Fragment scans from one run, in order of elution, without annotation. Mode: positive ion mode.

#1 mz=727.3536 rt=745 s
116.0699	17
183.1486	67
211.1434	50
229.1505	5
289.0715	13
326.2026	7
374.1595	100
375.1627	5
402.1539	25

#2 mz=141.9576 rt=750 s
106.7685	100
125.9094	44

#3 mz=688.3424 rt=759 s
116.0709	16
183.1484	67
211.1425	28
250.0604	24
279.0842	5
335.1485	100
363.1434	24

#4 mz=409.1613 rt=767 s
102.9684	9
105.0715	5
111.0595	5
119.0479	6
121.0959	7
124.0850	6
147.0445	6
151.0368	6
151.1239	8
165.1268	8
166.0580	10
182.0949	10
182.1514	12
193.1340	6
210.1741	8
210.9053	4
217.1597	5
236.0428	5
266.1114	7
296.2512	6
298.0832	6
332.1653	6
336.0835	6
347.2005	9
365.0832	6
376.2941	6
377.3104	22
409.1585	100

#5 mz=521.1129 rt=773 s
126.0100	4
127.0173	4
130.0635	5
131.0719	22
166.0402	13
172.0976	8
206.0826	21
207.0673	100
229.0516	10
257.0446	4
269.0470	20
283.0619	24
293.0466	10
294.0543	16
333.0753	6
350.1045	6
385.0936	9
420.0663	8

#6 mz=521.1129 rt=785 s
126.0104	6
130.0642	4
131.0727	19
152.0252	5
166.0405	10
172.0985	11
190.0399	5
206.0812	14
207.0668	100
229.0504	8
257.0468	5
269.0463	14
283.0625	20
293.0495	7
294.0542	15
333.0779	5
350.1046	5
385.0930	8
420.0646	7

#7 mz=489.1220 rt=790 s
310.0739	7
411.0968	6
420.0656	7
445.0601	39
446.0682	8
447.0757	89
489.1224	100

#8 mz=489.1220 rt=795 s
310.0746	4
361.0826	33
363.0817	39
411.0988	6
420.0651	4
431.0610	4
445.0603	31
446.0670	6
447.0753	92
457.0750	4
474.0809	21
489.1211	100

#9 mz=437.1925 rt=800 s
107.0863	6
108.0411	1
109.0607	3
113.0486	3
119.0829	3
132.0438	6
135.0818	11
138.0899	1
139.0498	2
139.0829	2
166.0518	2
182.1496	3
198.0241	2
201.0966	2
205.0114	2
215.0953	6
223.1786	2
232.1066	2
236.9930	4
245.1150	1
254.0369	2
303.1189	19
316.8261	3
345.0902	3
347.1549	2
364.0079	4
405.3050	4
437.1926	100

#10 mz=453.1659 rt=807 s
103.0532	48
108.0775	74
125.0126	63
131.0596	34
140.0668	79
158.0602	46
173.0645	93
179.0794	32
189.1374	60
195.0551	53
205.0957	46
215.0610	56
224.0944	36
243.0445	79
247.0686	31
267.1016	58
267.1190	62
293.8062	23
294.1570	78
296.1095	49
302.8351	23
309.0494	100
359.0781	24
387.2849	24
394.0462	38
422.2076	29
449.1158	76
449.2184	37

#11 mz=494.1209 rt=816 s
135.0788	16
136.0833	9
272.0455	13
296.0739	7
323.0617	11
324.0700	14
325.0713	7
340.0786	7
340.0992	6
364.0881	10
365.0976	22
366.1040	40
380.1091	10
381.1184	11
409.0518	8
414.0978	6
435.0444	14
436.0266	7
437.0614	43
438.0686	18
450.0636	34
451.0660	25
452.0710	76
453.0797	9
459.0838	15
464.0696	13
479.0933	9
494.1194	100

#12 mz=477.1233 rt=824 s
296.0755	7
397.1020	9
408.0653	7
433.0618	35
434.0766	9
435.0764	100
477.1248	81

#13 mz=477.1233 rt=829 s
296.0756	7
397.1021	9
408.0659	7
433.0618	36
434.0775	9
435.0767	100
477.1253	80

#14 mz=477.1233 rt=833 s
296.0758	7
397.1019	9
408.0653	7
433.0617	34
434.0771	9
435.0765	100
477.1250	77

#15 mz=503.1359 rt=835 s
128.9826	12
229.0953	7
263.0556	5
281.0642	5
334.0733	8
349.0848	5
361.0784	4
362.0664	6
362.0843	9
376.1185	8
377.1198	5
425.1028	4
433.0635	4
445.0598	7
446.0754	6
458.0704	14
460.0872	4
473.0910	100
474.0911	10
488.1140	8
503.1324	14

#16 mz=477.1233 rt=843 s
296.0753	8
397.1019	9
408.0654	7
433.0614	35
434.0770	9
435.0777	100
477.1247	80

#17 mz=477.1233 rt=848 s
296.0753	7
397.1020	9
408.0652	7
433.0615	33
434.0774	9
435.0776	100
477.1260	75

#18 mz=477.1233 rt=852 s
296.0755	8
397.1018	9
408.0654	7
433.0616	34
434.0773	10
435.0778	100
477.1249	88

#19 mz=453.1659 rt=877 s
107.0850	26
119.0830	45
121.0637	41
121.0989	27
140.0683	37
147.0829	27
154.0850	56
155.0826	26
171.0707	31
185.0899	37
186.0314	47
213.0904	66
214.9115	56
225.1285	100
226.1354	64
231.0490	46
241.0799	32
244.2032	38
257.1287	24
259.8365	35
261.1255	63
262.1327	83
268.0911	57
279.1464	27
305.1534	51
320.8833	29
361.3097	21
407.2725	21

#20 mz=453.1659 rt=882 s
107.0885	22
109.0749	38
131.0865	100
135.0817	77
137.1322	49
142.1539	50
148.1098	32
173.0972	31
181.1006	28
182.1380	29
183.0729	47
185.0453	32
197.0845	17
203.1087	50
207.1383	50
208.8943	20
209.0975	29
229.7750	16
267.1132	55
303.2615	13
313.8012	36
319.8213	51
320.0752	45
365.3203	21
375.1753	55
389.1217	32
409.1364	24
422.1513	83

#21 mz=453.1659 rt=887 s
101.0592	45
107.0886	50
110.9753	63
135.0783	67
145.0984	42
146.0574	51
147.0750	79
155.0609	56
157.0384	77
170.9205	62
171.0808	11
173.0960	45
182.1559	32
185.0736	62
213.1250	81
239.0319	100
272.2441	25
273.9554	16
275.0791	49
292.0494	68
301.1002	12
333.1753	14
364.2849	45
374.8448	15
374.8766	5
406.2705	12
422.4650	34
439.2457	31

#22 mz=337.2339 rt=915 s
112.0052	77
114.0118	25
131.0450	38
132.0665	6
140.0652	43
161.0704	85
164.0423	6
166.0712	35
171.9409	12
180.9978	14
182.0851	34
191.1432	43
208.0896	40
209.1341	30
222.0988	51
247.0976	16
297.1953	22
319.1292	27
320.3873	8
321.0099	100

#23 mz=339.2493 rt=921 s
101.0530	7
110.9874	49
111.0474	84
111.0673	11
155.0825	28
159.1157	19
161.2069	17
162.9067	25
163.1696	12
168.0723	51
178.0201	100
181.0081	4
208.0365	18
209.0403	58
218.0668	31
250.3000	19
253.0804	87
321.1256	38

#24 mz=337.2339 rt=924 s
109.0669	17
110.0816	60
121.0323	46
123.0132	18
123.0780	91
128.1029	38
136.0831	30
141.1458	98
153.0223	42
180.8672	100
183.0535	17
185.1304	11
196.1430	14
206.8229	17
213.1137	43
255.1889	31
263.9145	4
296.0209	19
334.8147	20
337.2377	9

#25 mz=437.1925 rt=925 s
105.0724	12
108.0446	76
109.1021	33
119.0615	36
147.0789	41
163.0726	29
169.0429	12
193.1154	14
194.1109	33
201.1046	15
211.0883	10
213.0173	14
220.1274	26
229.0798	32
237.1108	25
242.9368	57
257.0448	18
259.0917	37
287.1522	14
294.0472	15
303.1221	100
307.1974	12
311.1191	17
313.0238	31
317.1792	12
337.1958	45
355.1544	17
355.2164	85

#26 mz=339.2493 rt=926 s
109.0080	36
115.0529	39
130.0632	44
135.0738	24
139.0025	46
211.1038	16
216.1206	22
216.2722	100
245.7911	52
283.1306	51
299.8700	13
321.1637	24
321.2458	23

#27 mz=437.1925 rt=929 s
100.1123	14
108.0435	15
123.0779	19
137.0419	15
140.0653	18
165.0145	6
180.9074	25
206.0850	12
211.0629	9
230.1022	14
231.0956	24
237.2220	14
259.0934	22
273.1072	22
294.0789	7
303.1186	99
306.0340	19
307.8380	10
322.7312	16
335.1885	23
337.2063	6
346.0730	13
371.6587	6
378.0961	10
402.4189	10
411.4477	11
429.1118	7
437.1885	100

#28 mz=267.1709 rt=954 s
107.0598	30
134.9097	100
163.1103	29
235.0206	43
261.3159	14

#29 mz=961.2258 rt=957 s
403.1654	26
404.1735	17
405.1766	7
406.1713	6
472.0811	6
473.1234	7
474.0796	7
475.1260	11
487.1059	100
488.1085	17
489.1030	91
490.1075	6
528.1712	4
530.1648	8
555.0519	5
557.0510	15
792.1561	8
835.2120	7
961.2258	62

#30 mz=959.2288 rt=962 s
403.1660	21
404.1735	13
472.0931	6
473.1251	12
485.1080	15
487.1067	100
488.1106	9
512.1394	5
555.0533	13
596.1141	6
833.2120	6
959.2256	38

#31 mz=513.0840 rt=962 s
243.0776	5
369.0489	17
457.0603	7
458.0673	38
473.0906	11
479.0428	10
480.0490	29
481.0560	8
498.0589	100
513.0793	22

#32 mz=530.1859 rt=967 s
362.1191	1
376.1296	14
389.1521	2
404.1621	9
418.1772	5
419.1840	8
429.0611	1
430.0742	2
431.0792	3
444.0719	2
445.0851	1
446.0927	1
458.0915	1
461.1199	1
471.1035	2
472.1058	19
473.1201	4
474.1329	1
486.1236	8
487.1310	9
488.1386	16
489.0343	1
500.1351	4
515.1614	7
530.1846	100

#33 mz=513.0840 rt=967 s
166.8855	9
242.0700	6
338.1175	4
369.0478	19
383.0593	4
458.0651	48
473.0923	21
479.0383	4
480.0503	29
481.0561	9
495.0646	7
498.0589	100
513.0878	12

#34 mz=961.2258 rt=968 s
389.1444	4
403.1688	15
404.1752	21
405.1719	8
406.1723	10
418.0519	5
421.1548	5
472.0750	5
472.1200	5
473.1236	16
474.0780	6
474.1273	4
475.1217	14
485.1040	5
487.1058	84
488.1068	18
489.1027	100
513.1509	5
528.1622	6
555.0471	5
557.0445	14
598.1160	5
792.1569	7
835.2053	4
961.2240	75

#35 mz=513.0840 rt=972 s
161.1348	6
186.9337	7
195.0054	9
229.0534	5
357.1692	5
363.0522	6
363.0786	4
369.0512	32
396.1081	6
422.1014	6
430.0713	6
456.0132	5
457.0532	20
458.0644	43
473.0922	24
479.0423	20
480.0475	52
481.0549	10
495.0304	6
496.0394	14
498.0578	100
513.0822	45

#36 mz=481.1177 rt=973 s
293.0708	43
294.0757	19
306.0613	20
319.0652	21
320.0676	31
321.0665	22
322.0722	45
341.0869	18
345.0882	17
361.0844	19
361.1118	17
362.0971	33
363.0961	17
364.1195	32
380.0938	16
416.0547	17
429.0650	19
431.0696	29
442.0717	21
456.0834	20
457.0911	35
458.0770	32
459.0898	31
460.0680	20
472.0923	22
473.0917	100
474.0962	36
475.0882	69

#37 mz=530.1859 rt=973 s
335.0971	1
351.1348	1
362.1238	3
376.1303	15
377.1611	1
384.1117	1
389.1493	3
404.1611	5
418.1783	3
419.1857	8
430.0635	3
431.0797	2
443.0706	1
444.0719	2
445.0842	2
446.0914	3
458.1016	2
472.1051	20
473.1243	3
486.1253	7
487.1342	8
488.1380	13
489.0306	2
489.1486	2
500.1378	5
501.1535	1
515.1611	4
530.1854	100

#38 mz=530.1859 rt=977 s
335.1013	2
361.1173	1
362.1129	2
376.1293	11
377.1338	2
389.1502	3
404.0507	1
404.1615	6
418.1782	4
419.1819	6
430.0729	1
431.0791	1
444.0780	2
446.0959	2
456.0821	1
458.0968	3
461.1295	2
472.1068	15
473.0159	1
473.1234	5
486.1216	6
487.1304	8
488.1364	13
489.0238	1
497.1261	1
500.1407	5
515.1619	7
530.1860	100

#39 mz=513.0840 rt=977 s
153.0319	22
223.0750	16
244.8871	13
272.0570	13
277.0380	32
286.0497	18
307.0566	19
317.2112	11
323.0670	12
342.1156	16
364.1186	50
369.0485	40
418.0650	14
457.0983	14
458.0703	48
458.9991	12
459.0750	12
472.0704	12
473.0473	15
473.0910	90
473.1442	12
473.2046	14
479.0422	21
480.0485	16
481.0558	24
495.0368	32
498.0543	100
513.0893	30

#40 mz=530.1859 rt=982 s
207.1340	1
324.1072	1
334.1047	1
351.1354	2
362.1188	3
376.1310	9
377.1339	1
378.1452	1
389.1571	2
404.1628	6
418.1740	2
419.1841	8
444.0745	1
446.0923	2
455.0815	1
456.0809	3
458.0922	1
461.1293	1
470.1009	1
472.1074	21
473.1266	4
486.1246	7
487.1308	8
488.1405	12
493.0529	2
500.1375	3
515.1605	5
530.1854	100

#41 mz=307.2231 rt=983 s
105.0679	6
107.0833	100
118.0589	25
123.0664	58
144.0733	16
150.0936	12
156.0730	42
160.1047	15
179.0887	29
186.0389	32
205.1453	17
221.1108	18
267.1389	6
288.0528	9

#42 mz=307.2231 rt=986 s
105.0714	56
106.0631	100
116.8749	21
128.0599	14
135.1025	32
148.1137	54
202.2507	15
215.1605	80
233.0775	84
265.1086	4

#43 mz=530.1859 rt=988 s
121.0632	4
165.0236	2
268.7360	2
355.0815	2
364.3056	2
376.1322	12
404.1591	4
418.1762	5
419.1840	6
422.1089	2
430.0723	2
431.0744	4
436.1168	2
444.0781	3
452.1669	2
456.0869	2
457.0869	2
461.1194	2
471.0927	2
472.1061	23
473.1265	6
486.1224	6
487.1292	14
488.1399	15
500.1416	3
514.1472	3
515.1634	5
530.1844	100

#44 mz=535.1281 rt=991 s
152.0248	33
222.1030	12
292.0637	5
307.0782	4
308.0927	11
318.0808	4
332.0933	13
333.0990	27
349.0975	4
402.0537	7
403.0613	41
418.0718	15
419.0638	8
459.1113	100

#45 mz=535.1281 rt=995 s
152.0251	32
222.1011	9
292.0648	5
308.0912	7
332.0933	18
333.1001	29
402.0537	9
403.0619	31
418.0714	15
419.0642	10
459.1111	100
461.0935	5

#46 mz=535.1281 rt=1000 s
152.0245	44
222.1022	6
257.0916	8
291.0695	5
292.0656	6
307.0748	8
308.0936	8
318.0794	5
332.0913	16
333.0994	32
402.0524	8
403.0621	30
404.0693	7
418.0704	20
419.0562	11
444.0881	6
459.1118	100
460.1181	4

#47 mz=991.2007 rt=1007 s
305.0722	2
314.0210	3
455.0772	2
457.0880	4
471.1104	2
472.1185	8
473.1211	6
474.1161	15
475.0905	2
483.1112	2
497.1193	2
499.1134	2
727.1350	4
764.1365	5
861.0784	2
904.1515	9
905.1617	41
906.1676	3
947.2028	7
949.1522	9
991.1986	100

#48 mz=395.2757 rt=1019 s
100.1107	69
106.0692	62
115.0268	22
130.0751	37
141.9442	100
151.0763	56
155.9887	62
161.0661	81
165.0860	72
188.0838	22
223.0859	47
224.2401	5
233.1459	55
251.0754	63
279.1444	73
350.9308	13
378.4158	65

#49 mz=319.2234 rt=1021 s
105.0685	32
108.0665	28
109.0742	63
109.1032	4
110.9377	17
110.9752	17
111.0794	39
137.0671	100
147.0784	93
149.0260	55
160.0397	88
167.0326	43
186.0129	75
192.0525	21
200.1536	21
206.2130	4
207.1182	19
278.7961	24
287.0867	66
290.0066	18
295.2859	9

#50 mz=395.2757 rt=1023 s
100.1123	9
100.9836	39
105.0678	18
109.0994	22
119.0854	46
122.9763	43
124.9875	100
139.0034	41
144.0438	82
145.0986	95
152.0356	6
175.1119	21
209.0681	25
237.1075	70
249.1118	70
275.1521	11
307.0761	57
310.3038	65
377.1987	14
377.2904	21

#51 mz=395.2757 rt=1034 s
105.0718	93
107.0854	93
109.1000	68
115.0478	56
116.9276	30
123.9709	33
132.1005	58
137.0933	36
139.9739	46
147.0033	16
149.9700	8
151.0068	45
155.0098	100
167.0370	37
171.1943	100
176.9635	26
178.0798	24
179.0358	35
182.0008	10
183.0771	32
185.0887	60
210.0274	24
263.0960	22
267.9997	21
290.0659	13
309.1157	44
357.3558	7
381.6575	7

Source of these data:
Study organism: Environmental
Mass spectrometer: Agilent 6545 LC/Q-TOF
Treatment: Clofazimine
Medium: GAM medium
Project: Drug metabolism by the human gut microbiome
